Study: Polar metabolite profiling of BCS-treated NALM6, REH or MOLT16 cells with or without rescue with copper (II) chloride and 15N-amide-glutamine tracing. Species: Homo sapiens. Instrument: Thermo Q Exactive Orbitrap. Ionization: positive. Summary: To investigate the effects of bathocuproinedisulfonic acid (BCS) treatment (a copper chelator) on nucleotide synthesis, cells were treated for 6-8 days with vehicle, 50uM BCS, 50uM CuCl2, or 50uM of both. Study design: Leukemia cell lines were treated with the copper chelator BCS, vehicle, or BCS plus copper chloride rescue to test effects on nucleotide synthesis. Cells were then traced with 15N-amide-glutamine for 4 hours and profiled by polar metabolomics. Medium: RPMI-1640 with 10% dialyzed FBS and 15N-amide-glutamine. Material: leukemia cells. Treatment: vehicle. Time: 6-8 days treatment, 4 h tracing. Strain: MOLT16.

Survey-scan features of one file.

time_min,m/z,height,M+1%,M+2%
14.65,259.074,7.1e4,-,-
14.65,371.211,7.1e4,-,-
14.65,185.139,6.5e4,-,-
14.68,116.071,2.8e5,-,-
14.68,205.086,8.2e4,-,-
14.68,428.035,7.7e4,-,-
14.70,175.112,5.6e5,-,-
14.70,175.113,4.0e5,-,-
14.70,184.130,3.8e5,-,-
14.70,207.109,3.4e5,-,-
14.70,75.076,1.4e5,-,-
14.70,327.007,1.4e5,-,-
14.70,187.132,1.0e5,-,-
14.70,235.056,9.1e4,-,-
14.70,175.182,8.4e4,-,-
14.70,213.075,8.3e4,-,-
14.70,91.054,7.8e4,-,-
14.70,122.085,7.8e4,-,-
14.70,74.024,7.2e4,-,-
14.73,175.127,4.9e5,-,-
14.73,177.123,2.8e5,-,-
14.73,185.136,1.8e5,-,-
14.73,186.134,1.1e5,-,-
14.73,621.441,7.0e4,-,-
14.73,295.210,6.8e4,-,-
14.73,237.081,6.5e4,-,-
14.75,185.120,1.6e5,-,-
14.78,142.123,7.4e4,-,-
14.91,521.065,1.3e5,23,-
14.91,184.181,1.1e5,-,-
14.93,518.089,7.2e4,-,-
15.01,391.959,8.3e4,-,-
15.11,159.077,8.3e4,-,-
15.26,88.076,6.8e5,-,-
15.42,100.087,8.5e4,-,-
15.47,403.043,9.4e4,-,-
15.47,407.998,6.9e4,-,-
15.65,218.186,9.6e4,-,-
15.65,246.000,7.7e4,-,-
15.68,180.045,7.3e4,-,-
15.83,456.938,3.6e5,16,9
15.83,478.919,8.9e4,-,-
15.86,429.999,1.9e5,14,-
15.86,450.930,6.6e4,-,-
15.88,434.955,1.5e5,-,-
16.04,147.077,8.5e4,-,-
16.11,230.027,9.1e4,-,-
16.16,129.066,8.0e4,-,-
16.24,396.914,1.1e5,-,-
16.32,207.098,8.7e4,-,-
16.45,798.994,1.1e5,36,-
16.53,236.124,5.5e5,-,-
16.55,89.071,1.2e5,-,-
16.55,245.193,9.5e4,-,-
16.58,206.114,3.1e5,-,-
16.63,315.173,1.5e5,-,-
16.65,382.875,1.0e5,-,-
16.76,230.175,7.6e4,-,-
16.78,322.909,1.5e5,-,-
16.89,212.165,1.7e5,-,-
16.91,115.123,1.1e5,-,-
16.99,172.134,2.3e5,-,-
16.99,162.088,9.0e4,-,-
17.01,329.004,1.4e5,-,-
17.04,218.936,7.1e4,-,-
17.17,289.247,1.3e5,-,-
17.17,278.902,1.0e5,-,-
17.17,177.101,8.2e4,-,-
17.20,400.886,1.4e5,29,-
17.25,88.076,7.5e5,-,-
17.27,177.087,1.5e5,-,-
17.43,311.944,1.2e5,-,-
17.45,145.061,6.8e4,-,-
17.58,164.103,8.8e5,6,-
17.58,346.981,8.1e4,-,-
17.69,141.051,6.3e4,-,-
17.69,390.876,6.0e4,-,-
17.71,334.960,6.7e4,-,-
17.79,375.936,2.2e5,-,-
17.81,304.898,1.3e5,19,-
17.81,378.899,1.3e5,-,-
17.81,280.983,9.6e4,-,-
17.84,351.936,2.6e5,-,-
17.84,256.983,1.2e5,-,-
17.87,297.959,1.9e5,-,-
17.87,122.006,9.8e4,-,-
17.92,257.967,6.1e4,-,-
17.94,165.080,8.3e4,-,-
17.99,274.993,1.2e5,-,-
17.99,165.093,6.3e4,-,-
18.02,166.085,9.3e4,-,-
18.02,165.080,8.9e4,-,-
18.02,269.060,6.3e4,-,-
18.05,140.959,8.8e4,-,-
18.07,197.017,1.5e5,-,-
18.07,273.959,1.1e5,-,-
18.10,452.880,1.8e5,-,-
18.10,233.967,7.8e4,-,-
18.12,165.081,7.5e4,-,-
18.15,393.946,6.5e4,-,-
